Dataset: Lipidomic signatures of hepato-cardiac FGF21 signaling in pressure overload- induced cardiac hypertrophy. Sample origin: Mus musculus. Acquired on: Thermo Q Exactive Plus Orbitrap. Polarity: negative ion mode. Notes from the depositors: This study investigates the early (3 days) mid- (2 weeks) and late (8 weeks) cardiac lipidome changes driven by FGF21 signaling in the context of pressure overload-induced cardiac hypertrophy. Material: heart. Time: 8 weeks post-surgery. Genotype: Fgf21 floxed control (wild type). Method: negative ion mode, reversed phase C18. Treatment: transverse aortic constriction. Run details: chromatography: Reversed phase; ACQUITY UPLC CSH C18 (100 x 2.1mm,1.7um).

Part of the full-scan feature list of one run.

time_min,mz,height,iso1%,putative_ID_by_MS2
2.78,258.901,1.0e6,-,
2.78,339.200,9.0e5,18,
2.78,243.906,8.5e5,7,
2.78,216.853,7.2e5,-,
2.78,198.864,7.0e5,-,
2.78,159.974,5.3e5,-,
2.78,204.940,4.6e5,-,
2.78,489.216,4.3e5,-,
2.78,240.911,4.3e5,-,
3.00,199.850,7.1e5,-,
3.26,243.899,3.1e6,2,
3.26,244.897,2.3e6,3,
3.26,198.903,7.9e5,-,
3.26,199.850,7.8e5,-,
3.26,217.878,5.0e5,-,
3.38,865.503,5.5e6,53,
3.38,624.425,4.3e5,29,
3.43,199.850,7.5e5,-,
3.51,156.894,4.9e5,-,
3.53,841.503,8.7e5,68,C48H75O10P [M-H]-
3.53,199.850,7.3e5,-,
3.59,867.519,7.4e5,58,PG 44:11; C50H77O10P [M-H]-
3.62,383.190,4.1e5,-,
3.63,199.850,9.8e5,-,
3.65,817.504,5.7e6,48,PG 40:8; C46H75O10P [M-H]-
3.65,334.856,4.2e5,-,
3.69,199.850,8.0e5,-,
3.75,188.887,4.6e5,-,
3.83,199.850,8.0e5,-,
3.83,160.891,6.1e5,-,
3.83,793.503,6.0e5,50,
3.85,867.519,4.2e5,49,PG 44:11; C50H77O10P [M-H]-
3.91,187.888,4.4e5,-,
3.95,336.856,6.2e5,-,
3.96,769.503,2.4e6,45,PG 36:4; C42H75O10P [M-H]-
4.00,243.824,7.5e5,-,
4.00,159.893,5.9e5,-,
4.01,896.546,4.6e5,53,PC 42:11; C50H78NO8P [M+HCOO]-
4.08,246.824,1.1e6,-,
4.09,217.878,4.4e5,-,
4.12,199.850,8.1e5,-,
4.12,245.824,4.3e5,-,
4.17,190.887,6.7e5,-,
4.18,156.894,5.6e5,-,
4.20,872.546,2.6e6,52,PC 40:9; C48H78NO8P [M+HCOO]-
4.23,808.493,5.2e5,45,PE 42:11; C47H72NO8P [M-H]-
4.26,857.519,5.7e5,47,PI 36:4; C45H79O13P [M-H]-
4.31,819.519,1.6e6,47,
4.31,244.823,7.5e5,-,
4.31,242.823,4.6e5,-,
4.31,333.857,4.1e5,-,
4.33,199.850,8.6e5,-,
4.38,248.826,4.3e5,-,
4.42,784.493,6.8e6,49,PE 40:9; C45H72NO8P [M-H]-
4.42,922.562,2.6e6,54,PC 44:12; C52H80NO8P [M+HCOO]-
4.42,844.514,7.0e5,52,
4.42,798.530,5.6e5,51,
4.44,204.940,4.1e5,-,
4.47,848.546,2.4e6,48,C46H78NO8P [M+HCOO]-
4.47,240.825,6.8e5,-,
4.50,719.535,5.2e5,47,SM 32:1;O2; C37H75N2O6P [M+HCOO]-
4.55,822.530,2.3e6,52,PC 36:6; C44H76NO8P [M+HCOO]-
4.55,881.520,1.7e6,47,PI 38:6; C47H79O13P [M-H]-
4.55,156.894,5.1e5,-,
4.57,199.850,6.7e5,-,
4.60,769.503,6.4e5,47,PG 36:4; C42H75O10P [M-H]-
4.64,824.546,8.5e6,49,
4.67,745.551,2.7e6,41,SM 34:2;O2; C39H77N2O6P [M+HCOO]-
4.67,834.509,1.6e6,48,PE 44:12; C49H74NO8P [M-H]-
4.67,859.588,4.5e5,-,
4.70,898.561,2.4e6,53,PC 42:10; C50H80NO8P [M+HCOO]-
4.72,156.894,6.0e5,-,
4.73,771.519,9.4e5,46,
4.73,810.509,5.7e5,50,PE 42:10; C47H74NO8P [M-H]-
4.74,760.493,8.4e5,47,C43H71NO8P-
4.78,848.546,5.2e6,51,PC 38:7; C46H78NO8P [M+HCOO]-
4.80,924.577,6.1e5,65,
4.84,857.519,4.2e6,46,
4.90,736.493,5.7e5,52,PE 36:5; C41H72NO8P [M-H]-
4.90,793.503,5.7e5,45,PG 38:6; C44H75O10P [M-H]-
4.95,874.561,6.6e7,53,
4.95,190.887,7.3e5,-,
4.95,160.891,7.1e5,-,
4.95,814.540,6.5e5,58,C47H78NO8P [M-H]-
4.95,768.498,5.3e5,62,
4.95,161.884,4.9e5,-,
4.95,187.888,4.6e5,-,
4.95,202.939,4.2e5,-,
4.96,204.939,7.0e5,-,
4.96,156.894,6.6e5,-,
4.98,810.509,1.3e6,58,PE 42:10; C47H74NO8P [M-H]-
4.98,201.940,4.4e5,-,
4.99,760.493,4.3e6,47,PE 38:7; C43H72NO8P [M-H]-
4.99,883.534,1.4e6,55,
5.00,158.081,4.5e5,-,
5.01,833.519,1.8e6,47,
5.03,160.891,5.7e5,-,
5.05,774.530,1.6e6,47,PC 32:2; C40H76NO8P [M+HCOO]-
5.05,848.545,1.5e6,51,
5.09,836.524,5.1e5,58,C49H76NO8P [M-H]-
5.10,156.894,5.4e5,-,
5.12,733.551,1.5e6,40,SM 33:1;O2; C38H77N2O6P [M+HCOO]-
5.12,243.899,1.0e6,4,
5.13,200.858,1.4e6,-,
5.13,199.850,4.7e5,-,
5.15,242.906,6.7e5,-,
5.15,246.824,5.8e5,-,
5.16,836.545,4.4e6,50,PC 37:6; C45H78NO8P [M+HCOO]-
5.16,859.535,1.4e6,52,
5.20,820.514,4.5e6,49,
5.25,935.438,5.6e5,66,
5.25,180.858,4.6e5,-,
5.27,786.509,5.2e7,48,
5.27,886.434,1.9e6,52,
5.27,964.389,5.1e5,50,
5.27,962.389,4.2e5,93,
5.28,900.577,6.7e5,56,C50H82NO8P [M+HCOO]-
5.30,850.561,1.0e7,54,
5.30,883.535,4.4e5,64,PI 38:5; C47H81O13P [M-H]-
5.32,824.545,3.8e6,50,PC 36:5; C44H78NO8P [M+HCOO]-
5.32,846.529,1.6e6,47,C45H78NNaO10P-
5.34,800.545,4.0e6,48,PC 34:3; C42H78NO8P [M+HCOO]-
5.34,736.493,7.3e5,51,PE 36:5; C41H72NO8P [M-H]-
5.37,876.577,2.8e6,57,PC 40:7; C48H82NO8P [M+HCOO]-
5.37,156.894,5.0e5,-,
5.39,760.493,1.2e6,45,
5.39,859.588,5.7e5,-,
5.40,763.561,6.2e5,44,
5.41,862.561,1.5e6,48,PC 39:7; C47H80NO8P [M+HCOO]-
5.41,200.858,1.3e6,-,
5.41,718.482,7.7e5,49,
5.41,242.906,6.4e5,-,
5.43,745.504,1.6e7,43,
5.43,243.899,6.5e5,-,
5.43,246.824,5.0e5,-,
5.49,858.566,8.6e5,52,
5.49,156.894,4.6e5,-,
5.50,748.493,8.1e5,42,
5.52,826.561,2.9e7,51,
5.52,156.894,5.5e5,-,
5.53,812.546,6.2e5,48,
5.53,871.535,6.0e5,56,PI 37:4; C46H81O13P [M-H]-
5.57,712.493,5.4e5,44,C39H72NO8P [M-H]-
5.60,744.498,6.0e5,-,
5.64,812.525,2.6e6,50,C47H76NO8P [M-H]-
5.64,172.097,4.2e5,-,
5.65,762.509,7.5e6,46,
5.66,156.894,5.2e5,-,
5.68,736.493,1.5e6,47,PE 36:5; C41H72NO8P [M-H]-
5.68,246.824,5.3e5,-,
5.68,843.593,4.3e5,-,
5.68,243.824,4.1e5,-,
5.70,200.858,1.2e6,-,
5.70,243.899,6.9e5,-,
5.70,242.906,5.6e5,-,
5.70,199.850,4.0e5,-,
5.74,788.525,4.0e6,49,
5.74,774.509,2.4e6,42,PE 39:7; C44H74NO8P [M-H]-
5.74,491.342,2.1e6,23,
5.75,838.561,4.3e5,45,PC 37:5; C45H80NO8P [M+HCOO]-
5.77,788.545,1.9e6,48,
5.77,156.894,5.1e5,-,
5.83,204.939,7.4e5,-,
5.83,187.888,6.4e5,-,
5.84,747.566,1.5e7,40,
5.84,840.533,7.2e5,51,
5.87,850.561,1.9e8,51,
5.87,790.540,1.7e6,66,C45H77NO8P-
5.87,184.889,6.8e5,-,
5.87,189.888,6.2e5,-,
5.87,729.616,5.2e5,58,
5.87,745.611,4.9e5,50,
5.89,162.892,2.0e6,-,
5.89,190.887,1.6e6,-,
5.89,160.891,1.5e6,-,
5.89,159.892,1.3e6,-,
5.89,156.893,1.3e6,-,
5.89,187.888,1.2e6,-,
5.89,188.886,1.1e6,-,
5.89,161.884,9.1e5,-,
5.89,161.893,8.9e5,-,
5.89,164.894,8.7e5,-,
5.89,222.877,6.7e5,-,
5.89,158.892,6.4e5,-,
5.89,186.887,5.9e5,-,
5.89,159.884,5.4e5,21,
5.89,158.885,5.1e5,-,
5.89,155.886,4.5e5,-,
5.89,219.878,4.2e5,-,
5.92,738.508,1.9e7,43,PE 36:4; C41H74NO8P [M-H]-
5.92,909.550,8.2e6,55,PI 40:6; C49H83O13P [M-H]-
5.92,804.519,7.7e6,50,
5.92,563.227,3.0e6,-,
5.92,561.226,1.6e6,-,
5.92,557.229,1.5e6,-,
5.92,867.551,1.3e6,52,
5.92,838.434,8.1e5,-,
5.92,559.227,8.1e5,-,
5.92,964.537,5.9e5,70,
5.93,770.513,5.1e7,49,C45H74NO7P [M-H]-
